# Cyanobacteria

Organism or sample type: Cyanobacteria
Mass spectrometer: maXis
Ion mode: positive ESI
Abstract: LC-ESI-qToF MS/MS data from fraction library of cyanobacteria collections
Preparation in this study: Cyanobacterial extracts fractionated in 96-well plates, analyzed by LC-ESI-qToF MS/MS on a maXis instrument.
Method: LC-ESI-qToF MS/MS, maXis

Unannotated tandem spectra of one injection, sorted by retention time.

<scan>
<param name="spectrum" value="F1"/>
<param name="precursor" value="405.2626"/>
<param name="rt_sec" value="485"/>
<m_z>307.2235 308.2261 405.2586 145.0704 277.0814 305.2492 331.9531 257.8655 324.0837 263.1921 381.1126 318.8947 241.9987 235.0241</m_z>
<RelativeIntensity>9999 2754 2406 862 817 771 771 756 756 726 726 711 666 651</RelativeIntensity>
</scan>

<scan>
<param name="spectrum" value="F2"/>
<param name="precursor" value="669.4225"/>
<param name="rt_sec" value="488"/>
<m_z>307.2252 345.2418 387.2501 308.2276 347.2242 179.0678 669.4166 348.2285 309.2326 226.9541 370.2445 133.1087 497.3014 359.1813</m_z>
<RelativeIntensity>9999 3364 2303 2026 1367 1300 851 832 593 583 564 545 526 516</RelativeIntensity>
</scan>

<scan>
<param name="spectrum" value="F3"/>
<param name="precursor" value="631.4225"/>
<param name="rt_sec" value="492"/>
<m_z>307.2239 631.4136 349.2699 345.2452 347.2206 308.2266 430.9090 348.2093 309.2273 350.2757 346.2505 467.3826 348.2370 349.2223</m_z>
<RelativeIntensity>9999 6367 4929 3247 2439 1950 1527 1296 1001 962 886 796 757 757</RelativeIntensity>
</scan>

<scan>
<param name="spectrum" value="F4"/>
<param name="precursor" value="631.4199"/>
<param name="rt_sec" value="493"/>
<m_z>307.2226 631.4144 349.2708 347.2196 308.2254 345.2380 348.2276 192.1127 307.2605 294.9433 350.2692 628.2809 351.2741 65.9067</m_z>
<RelativeIntensity>9999 5424 3672 1880 1506 1122 876 797 797 768 728 709 679 659</RelativeIntensity>
</scan>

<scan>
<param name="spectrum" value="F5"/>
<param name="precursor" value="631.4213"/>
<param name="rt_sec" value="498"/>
<m_z>307.2233 347.2191 308.2258 631.4213 226.9522 430.9086 349.2724 298.6779 350.2676 412.3310 362.9306 613.4000 106.0390 200.9494</m_z>
<RelativeIntensity>9999 2905 2330 1618 1210 1210 1195 1119 983 892 878 862 817 787</RelativeIntensity>
</scan>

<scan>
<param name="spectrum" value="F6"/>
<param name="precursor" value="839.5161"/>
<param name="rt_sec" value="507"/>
<m_z>839.5052 805.5016 806.5115 549.2682 735.4609 837.5383 373.1111 497.3084 569.3347 736.4718 793.4764 226.9501 181.0437 387.1214</m_z>
<RelativeIntensity>9999 2951 2483 1876 1752 1710 1642 1531 1448 1310 1255 1227 1117 1103</RelativeIntensity>
</scan>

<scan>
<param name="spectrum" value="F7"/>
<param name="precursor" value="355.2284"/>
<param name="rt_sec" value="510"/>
<m_z>355.2292 275.1868 168.1713 335.2549 323.2714 220.1215 230.1285 310.0048 288.9203 113.0802 147.1229 230.0772 352.2924 325.2128</m_z>
<RelativeIntensity>9999 980 784 784 724 679 679 679 663 649 633 633 633 618</RelativeIntensity>
</scan>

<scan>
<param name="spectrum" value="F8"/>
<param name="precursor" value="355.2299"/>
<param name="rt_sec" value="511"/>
<m_z>355.2288 288.9267 328.9146 241.0959 249.1293 323.2251 331.3064 298.9949 352.6922 175.8060 165.1264 221.9295 353.1259 353.1791</m_z>
<RelativeIntensity>9999 812 538 527 527 527 527 517 485 475 464 464 464 464</RelativeIntensity>
</scan>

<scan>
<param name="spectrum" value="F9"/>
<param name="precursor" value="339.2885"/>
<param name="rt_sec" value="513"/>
<m_z>339.2851 337.1022 143.1111 260.9396 226.9473 202.8184 305.8022 195.0814 235.1307 301.1317 323.1883 331.1736 337.2393 165.1259</m_z>
<RelativeIntensity>9999 899 767 623 600 576 551 528 515 515 515 515 503 492</RelativeIntensity>
</scan>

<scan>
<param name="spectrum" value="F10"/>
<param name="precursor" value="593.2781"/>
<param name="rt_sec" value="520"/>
<m_z>593.2755 533.2505 534.2597 308.2243 307.2225 565.2781 590.4229 446.2078 226.9518 505.2254 564.2279 591.4922 506.2325 395.3648</m_z>
<RelativeIntensity>9999 3037 1644 921 895 774 714 697 671 611 594 568 559 542</RelativeIntensity>
</scan>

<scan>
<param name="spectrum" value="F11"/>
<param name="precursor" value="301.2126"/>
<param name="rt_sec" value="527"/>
<m_z>301.2097 258.2473 257.2479 276.2616 253.2173 240.2389 273.1410 286.2708 147.0766 67.9650 299.1801 299.3083 207.1730 107.0848</m_z>
<RelativeIntensity>9999 4038 2561 1391 1306 1272 1014 945 790 773 756 756 721 704</RelativeIntensity>
</scan>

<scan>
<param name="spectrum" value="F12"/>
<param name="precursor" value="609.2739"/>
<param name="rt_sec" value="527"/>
<m_z>609.2692 550.2587 551.2580 552.2638 478.2287 310.1617 535.2236 477.2223 533.2474 463.2076 287.1943 489.7871 354.2359 529.5655</m_z>
<RelativeIntensity>9999 5126 1852 1393 1377 1345 1202 1124 997 949 934 886 870 870</RelativeIntensity>
</scan>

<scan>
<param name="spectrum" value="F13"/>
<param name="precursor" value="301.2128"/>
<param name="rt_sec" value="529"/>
<m_z>301.2125 258.2500 257.2464 276.2592 240.2440 239.2366 259.2602 298.3152 263.2034 146.1465 253.2044 196.1786 151.9319 260.2523</m_z>
<RelativeIntensity>9999 8481 4885 2134 2120 1504 1452 874 720 707 681 668 643 617</RelativeIntensity>
</scan>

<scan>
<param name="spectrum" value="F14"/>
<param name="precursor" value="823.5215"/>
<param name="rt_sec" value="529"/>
<m_z>823.5176 821.5008 681.4186 721.4488 497.3052 682.4141 498.3203 805.4995 349.1945 723.4344 569.3282 695.4096 776.4615 776.5316</m_z>
<RelativeIntensity>9999 3523 3327 1584 1501 1121 969 844 831 740 734 706 685 657</RelativeIntensity>
</scan>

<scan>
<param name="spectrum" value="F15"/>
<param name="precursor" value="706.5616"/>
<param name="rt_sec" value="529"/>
<m_z>706.5578 619.4897 620.4917 633.5292 632.5212 391.2920 619.3414 369.3025 404.3128 236.1451 199.0297 201.0707 696.1762 704.4098</m_z>
<RelativeIntensity>9999 7206 5039 2932 1887 1388 1279 1263 1217 1139 1030 998 967 967</RelativeIntensity>
</scan>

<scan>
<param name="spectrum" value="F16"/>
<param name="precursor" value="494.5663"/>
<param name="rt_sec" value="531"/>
<m_z>494.5679 288.9247 366.6966 408.2597 280.1238 401.1284 419.3495 301.2086 175.1495 240.9013 411.4551 492.2009 119.0856 331.2072</m_z>
<RelativeIntensity>9999 1566 1319 1208 1141 1119 1119 1074 984 939 939 895 872 872</RelativeIntensity>
</scan>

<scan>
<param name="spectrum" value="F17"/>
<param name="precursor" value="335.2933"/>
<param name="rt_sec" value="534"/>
<m_z>335.2902 295.1903 294.2277 318.8979 296.1978 285.2139 209.0565 194.1345 313.2030 143.0134 303.7393 285.6916 257.2488 273.2412</m_z>
<RelativeIntensity>9999 2173 1648 1236 1180 1086 1067 1030 973 955 955 936 899 843</RelativeIntensity>
</scan>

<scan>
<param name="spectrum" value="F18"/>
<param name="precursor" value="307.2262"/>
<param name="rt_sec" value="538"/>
<m_z>307.2236 305.1652 305.2469 131.1111 142.0180 258.2717 163.1422 286.7562</m_z>
<RelativeIntensity>9999 1666 735 676 630 630 571 540</RelativeIntensity>
</scan>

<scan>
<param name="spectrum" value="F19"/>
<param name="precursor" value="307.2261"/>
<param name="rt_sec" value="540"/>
<m_z>307.2260 305.1643 228.1546 179.8267 259.2034 279.2094 301.8026 156.8908 119.0841 151.1184 235.8641 159.1176 268.9420 105.0680</m_z>
<RelativeIntensity>9999 1395 546 536 478 478 459 449 439 429 429 420 420 400</RelativeIntensity>
</scan>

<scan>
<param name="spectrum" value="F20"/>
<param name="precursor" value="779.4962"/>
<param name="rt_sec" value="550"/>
<m_z>779.4914 644.3746 542.2954 541.2988 301.0896 469.2737 613.3864 761.4835 336.2588 762.4869 367.2416 385.1812 470.2712 457.2089</m_z>
<RelativeIntensity>9999 1864 1503 1492 1404 1404 1360 1261 1206 1118 1096 1009 987 866</RelativeIntensity>
</scan>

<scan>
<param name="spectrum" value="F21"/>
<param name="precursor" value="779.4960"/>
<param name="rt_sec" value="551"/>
<m_z>779.4937 761.4825 469.2795 541.3017 301.0865 181.0489 470.2773 185.0435 644.3719 597.3705 385.1840 693.4225 561.2775 641.3770</m_z>
<RelativeIntensity>9999 1351 1346 1193 1020 896 871 846 782 738 732 727 633 604</RelativeIntensity>
</scan>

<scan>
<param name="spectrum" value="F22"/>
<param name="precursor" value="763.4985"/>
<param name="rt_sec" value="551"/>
<m_z>763.4983 469.2827 470.2763 535.2915 288.9256 109.1027 271.1315 243.0903 320.2831 350.1660 159.1227 305.1629 314.2278 495.1549</m_z>
<RelativeIntensity>9999 2132 1418 1187 724 620 620 599 588 588 578 567 567 567</RelativeIntensity>
</scan>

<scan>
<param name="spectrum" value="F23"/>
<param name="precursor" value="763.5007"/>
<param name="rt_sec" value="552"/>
<m_z>763.4998 469.2847 535.2845 285.2393 288.9250 416.2163 174.0879 376.3292 307.2227 563.2851 189.1285 366.2579 333.2311 371.7138</m_z>
<RelativeIntensity>9999 2184 1892 1354 1354 1222 1033 946 829 815 801 742 727 727</RelativeIntensity>
</scan>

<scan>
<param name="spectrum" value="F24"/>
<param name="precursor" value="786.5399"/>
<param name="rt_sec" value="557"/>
<m_z>786.5293 610.4977 782.4960 650.4629 612.5021 611.4976 362.9263 305.1460 242.9221 226.9563 648.3832 240.2399 301.1662 708.2322</m_z>
<RelativeIntensity>9999 5146 3037 1857 1477 1266 1202 1160 1139 1055 1012 992 992 992</RelativeIntensity>
</scan>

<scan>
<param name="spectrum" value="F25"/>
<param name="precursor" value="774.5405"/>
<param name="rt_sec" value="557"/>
<m_z>653.3843 733.4533 469.2776 693.4106 762.5115 315.1894 201.0319 447.2868 761.4586 286.2403 541.2991 142.1721 694.4286 471.2357</m_z>
<RelativeIntensity>9999 8627 6127 4555 3144 3064 2903 2903 2863 2783 2622 2379 2379 2339</RelativeIntensity>
</scan>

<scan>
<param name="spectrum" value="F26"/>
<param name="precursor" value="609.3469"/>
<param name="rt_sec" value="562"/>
<m_z>609.3430 522.2967 607.2906 582.3106 581.3143 523.3067 421.2427 351.1452 376.2281 447.8132 543.3304 313.2770 580.3071 259.2062</m_z>
<RelativeIntensity>9999 1798 1450 1329 1178 1133 951 876 831 815 801 770 740 725</RelativeIntensity>
</scan>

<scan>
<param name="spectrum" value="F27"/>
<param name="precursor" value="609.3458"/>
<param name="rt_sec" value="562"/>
<m_z>609.3421 581.3090 522.2975 493.2668 582.3133 535.3123 507.2836 465.2241 445.2861 332.8570 421.2392 408.9109 607.2927 580.3114</m_z>
<RelativeIntensity>9999 1243 813 650 619 440 420 351 330 325 325 315 309 299</RelativeIntensity>
</scan>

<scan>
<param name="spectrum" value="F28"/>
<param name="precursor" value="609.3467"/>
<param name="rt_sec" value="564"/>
<m_z>609.3452 421.2426 522.3004 435.2547 581.3138 507.2742 582.3214 569.3648 583.3131 523.8837 605.6968 494.2743 479.2567 461.2574</m_z>
<RelativeIntensity>9999 2037 994 945 936 828 799 643 643 633 546 536 526 507</RelativeIntensity>
</scan>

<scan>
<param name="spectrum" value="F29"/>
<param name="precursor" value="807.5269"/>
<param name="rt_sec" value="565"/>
<m_z>807.5231 805.5046 497.3133 551.2795 759.4681 193.0472 226.9518 443.1985 189.1319 243.0878 362.9450 342.2084 742.7814 159.1181</m_z>
<RelativeIntensity>9999 3957 3308 1771 1437 1240 1142 1122 1083 1043 1043 1023 964 945</RelativeIntensity>
</scan>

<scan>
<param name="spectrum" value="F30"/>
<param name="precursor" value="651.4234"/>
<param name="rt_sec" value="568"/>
<m_z>651.4196 370.1843 609.3176 371.1929 304.2290 274.2136 307.2195 369.1718 447.8971 648.4722 227.9590 294.9399 468.5352 587.3979</m_z>
<RelativeIntensity>9999 469 435 388 366 349 349 340 301 276 263 241 237 232</RelativeIntensity>
</scan>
